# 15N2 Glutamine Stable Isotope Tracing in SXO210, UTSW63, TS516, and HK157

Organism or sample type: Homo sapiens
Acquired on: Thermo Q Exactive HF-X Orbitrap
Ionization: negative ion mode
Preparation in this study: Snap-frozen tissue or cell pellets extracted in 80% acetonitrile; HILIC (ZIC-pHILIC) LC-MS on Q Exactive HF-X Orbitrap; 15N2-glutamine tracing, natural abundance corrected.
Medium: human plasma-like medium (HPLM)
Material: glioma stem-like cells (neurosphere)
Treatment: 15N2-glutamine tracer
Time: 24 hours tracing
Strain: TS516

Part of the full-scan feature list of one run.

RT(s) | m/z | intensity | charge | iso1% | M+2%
538 | 667.009 | 6.7e4 | - | - | -
538 | 651.035 | 6.5e4 | - | - | -
538 | 401.015 | 6.4e4 | - | - | -
538 | 378.974 | 6.4e4 | - | - | -
538 | 220.887 | 5.7e4 | - | - | -
538 | 223.028 | 5.6e4 | - | - | -
538 | 204.064 | 4.9e4 | - | - | -
539 | 302.533 | 3.3e5 | - | - | -
539 | 258.921 | 2.0e5 | - | - | -
539 | 232.979 | 9.6e4 | - | - | -
539 | 246.981 | 8.2e4 | - | - | -
539 | 235.953 | 5.9e4 | - | - | -
539 | 216.036 | 4.7e4 | - | - | -
539 | 196.983 | 4.6e4 | - | - | -
541 | 208.934 | 5.9e5 | - | - | -
541 | 154.947 | 3.1e5 | - | - | -
541 | 210.931 | 2.1e5 | - | - | -
541 | 328.925 | 9.4e4 | - | - | -
541 | 208.065 | 9.2e4 | - | - | -
541 | 324.945 | 9.1e4 | - | - | -
541 | 246.968 | 8.9e4 | - | - | -
541 | 198.954 | 7.4e4 | - | - | -
541 | 154.062 | 6.6e4 | - | - | -
541 | 169.031 | 6.0e4 | - | - | -
541 | 209.934 | 5.9e4 | - | - | -
541 | 204.970 | 5.3e4 | - | - | -
541 | 351.997 | 5.2e4 | - | - | -
541 | 147.043 | 4.5e4 | - | - | -
542 | 194.905 | 3.1e5 | - | - | -
542 | 369.982 | 2.5e5 | - | - | -
542 | 232.924 | 1.7e5 | - | - | -
542 | 336.898 | 1.5e5 | - | - | -
542 | 193.035 | 1.4e5 | - | - | -
542 | 319.114 | 1.3e5 | - | - | -
542 | 385.957 | 1.2e5 | - | - | -
542 | 173.957 | 1.1e5 | - | - | -
542 | 340.924 | 8.8e4 | - | - | -
542 | 174.954 | 6.6e4 | - | - | -
542 | 217.046 | 5.9e4 | - | - | -
542 | 276.931 | 5.8e4 | - | - | -
542 | 286.912 | 5.5e4 | - | - | -
542 | 411.948 | 4.6e4 | - | - | -
543 | 135.945 | 4.5e5 | - | - | -
543 | 116.928 | 1.1e5 | - | - | -
543 | 246.073 | 8.7e4 | - | - | -
543 | 467.188 | 8.6e4 | - | - | -
543 | 348.998 | 8.5e4 | - | - | -
543 | 369.021 | 8.4e4 | - | - | -
543 | 188.056 | 6.3e4 | - | - | -
543 | 195.906 | 5.3e4 | - | - | -
543 | 231.027 | 5.0e4 | - | - | -
543 | 224.023 | 4.8e4 | - | - | -
544 | 189.051 | 8.6e5 | - | - | -
544 | 328.980 | 4.1e5 | - | - | -
544 | 251.003 | 3.4e5 | - | - | -
544 | 219.062 | 2.1e5 | - | - | -
544 | 333.971 | 2.1e5 | - | - | -
544 | 190.048 | 1.9e5 | - | - | -
544 | 347.003 | 1.7e5 | - | - | -
544 | 344.998 | 1.5e5 | - | - | -
544 | 250.007 | 1.1e5 | - | - | -
544 | 327.984 | 9.2e4 | - | - | -
544 | 190.035 | 8.9e4 | - | - | -
544 | 467.959 | 8.6e4 | - | - | -
544 | 234.062 | 5.3e4 | - | - | -
544 | 332.974 | 4.9e4 | - | - | -
544 | 145.062 | 4.5e4 | - | - | -
545 | 146.046 | 1.6e5 | - | - | -
545 | 226.002 | 5.3e4 | - | - | -
546 | 129.019 | 4.4e5 | - | - | -
546 | 229.011 | 4.3e5 | - | - | -
546 | 330.970 | 1.6e5 | - | - | -
546 | 200.943 | 1.5e5 | - | - | -
546 | 399.046 | 9.2e4 | - | - | -
546 | 103.040 | 8.4e4 | - | - | -
546 | 396.854 | 7.3e4 | - | - | -
546 | 335.079 | 7.1e4 | - | - | -
546 | 194.950 | 6.6e4 | - | - | -
546 | 278.920 | 6.4e4 | - | - | -
546 | 442.003 | 6.4e4 | - | - | -
546 | 412.828 | 5.2e4 | - | - | -
546 | 173.056 | 4.7e4 | - | - | -
546 | 292.080 | 4.5e4 | - | - | -
548 | 323.041 | 8.5e5 | 1 | 11 | 15
548 | 232.902 | 3.7e5 | - | - | -
548 | 389.060 | 2.3e5 | - | - | -
548 | 292.923 | 1.5e5 | - | - | -
548 | 247.093 | 1.5e5 | - | - | -
548 | 356.861 | 1.3e5 | - | - | -
548 | 503.999 | 1.2e5 | - | - | -
548 | 434.864 | 1.1e5 | - | - | -
548 | 273.072 | 1.1e5 | - | - | -
548 | 420.021 | 1.0e5 | - | - | -
548 | 139.007 | 1.0e5 | - | - | -
548 | 450.838 | 9.7e4 | - | - | -
548 | 213.976 | 9.6e4 | - | - | -
548 | 268.952 | 9.5e4 | - | - | -
548 | 256.910 | 9.3e4 | - | - | -
548 | 274.872 | 9.2e4 | - | - | -
548 | 308.057 | 8.9e4 | - | - | -
548 | 561.955 | 8.4e4 | - | - | -
548 | 297.153 | 8.0e4 | - | - | -
548 | 85.029 | 7.7e4 | - | - | -
548 | 456.846 | 7.5e4 | - | - | -
548 | 319.037 | 7.3e4 | - | - | -
548 | 156.936 | 7.0e4 | - | - | -
548 | 196.951 | 6.4e4 | - | - | -
548 | 132.946 | 6.4e4 | - | - | -
548 | 316.876 | 6.3e4 | - | - | -
548 | 237.988 | 5.9e4 | - | - | -
548 | 567.962 | 5.9e4 | - | - | -
548 | 492.794 | 5.4e4 | - | - | -
548 | 378.886 | 4.8e4 | - | - | -
548 | 260.892 | 4.6e4 | - | - | -
548 | 238.899 | 4.5e4 | - | - | -
548 | 382.858 | 4.5e4 | - | - | -
549 | 314.880 | 8.2e5 | - | - | -
549 | 334.879 | 5.4e5 | - | - | -
549 | 137.940 | 4.8e5 | - | - | -
549 | 296.869 | 3.2e5 | - | - | -
549 | 265.148 | 2.8e5 | - | - | -
549 | 336.887 | 2.5e5 | - | - | -
549 | 198.918 | 2.4e5 | - | - | -
549 | 196.895 | 2.2e5 | - | - | -
549 | 352.861 | 2.2e5 | - | - | -
549 | 374.847 | 1.8e5 | - | - | -
549 | 330.879 | 1.8e5 | - | - | -
549 | 311.168 | 1.6e5 | - | - | -
549 | 280.909 | 1.4e5 | - | - | -
549 | 158.925 | 1.4e5 | - | - | -
549 | 255.913 | 1.3e5 | - | - | -
549 | 98.974 | 1.1e5 | - | - | -
549 | 394.846 | 1.1e5 | - | - | -
549 | 285.018 | 1.1e5 | - | - | -
549 | 289.115 | 1.1e5 | - | - | -
549 | 472.820 | 1.0e5 | - | - | -
549 | 170.997 | 1.0e5 | - | - | -
549 | 315.879 | 9.7e4 | - | - | -
549 | 463.977 | 9.4e4 | - | - | -
549 | 276.895 | 9.4e4 | - | - | -
549 | 318.876 | 7.8e4 | - | - | -
549 | 259.013 | 7.4e4 | - | - | -
549 | 412.882 | 7.3e4 | - | - | -
549 | 339.200 | 7.2e4 | - | - | -
549 | 317.949 | 6.8e4 | - | - | -
549 | 421.018 | 6.4e4 | - | - | -
549 | 237.902 | 6.1e4 | - | - | -
549 | 583.937 | 5.9e4 | - | - | -
549 | 340.876 | 5.6e4 | - | - | -
549 | 190.018 | 5.5e4 | - | - | -
549 | 368.835 | 5.5e4 | - | - | -
549 | 262.899 | 5.4e4 | - | - | -
549 | 488.794 | 5.0e4 | - | - | -
549 | 148.015 | 4.7e4 | - | - | -
549 | 214.892 | 4.7e4 | - | - | -
550 | 378.981 | 5.8e5 | - | - | -
550 | 416.966 | 4.5e5 | - | - | -
550 | 314.905 | 3.8e5 | - | - | -
550 | 519.052 | 3.3e5 | - | - | -
550 | 398.955 | 3.0e5 | - | - | -
550 | 394.955 | 2.3e5 | - | - | -
550 | 545.981 | 2.3e5 | 1 | 31 | -
550 | 325.184 | 2.3e5 | - | - | -
550 | 448.004 | 2.3e5 | - | - | -
550 | 476.958 | 1.4e5 | - | - | -
550 | 551.113 | 1.3e5 | - | - | -
550 | 431.016 | 1.3e5 | - | - | -
550 | 209.012 | 1.1e5 | - | - | -
550 | 476.932 | 1.0e5 | - | - | -
550 | 154.014 | 8.3e4 | - | - | -
550 | 334.850 | 8.2e4 | - | - | -
550 | 358.887 | 8.1e4 | - | - | -
550 | 255.932 | 7.9e4 | - | - | -
550 | 172.025 | 6.7e4 | - | - | -
550 | 492.932 | 6.6e4 | - | - | -
550 | 139.938 | 6.4e4 | - | - | -
550 | 521.102 | 6.3e4 | - | - | -
550 | 442.962 | 6.2e4 | - | - | -
550 | 173.009 | 6.2e4 | - | - | -
550 | 504.996 | 5.9e4 | - | - | -
550 | 358.869 | 5.3e4 | - | - | -
550 | 392.857 | 5.0e4 | - | - | -
550 | 508.012 | 4.5e4 | - | - | -
551 | 178.972 | 6.4e5 | - | - | -
551 | 318.989 | 2.4e5 | - | - | -
551 | 238.894 | 1.7e5 | - | - | -
551 | 333.039 | 1.2e5 | - | - | -
551 | 514.914 | 1.1e5 | - | - | -
551 | 359.049 | 9.1e4 | - | - | -
551 | 541.034 | 8.3e4 | - | - | -
551 | 290.993 | 7.5e4 | - | - | -
551 | 449.001 | 7.4e4 | - | - | -
551 | 372.835 | 6.9e4 | - | - | -
551 | 118.951 | 6.6e4 | - | - | -
551 | 280.850 | 5.6e4 | - | - | -
551 | 390.868 | 5.1e4 | - | - | -
552 | 336.999 | 6.9e5 | - | - | -
552 | 140.917 | 6.4e5 | - | - | -
552 | 220.883 | 3.8e5 | - | - | -
552 | 116.035 | 2.2e5 | - | - | -
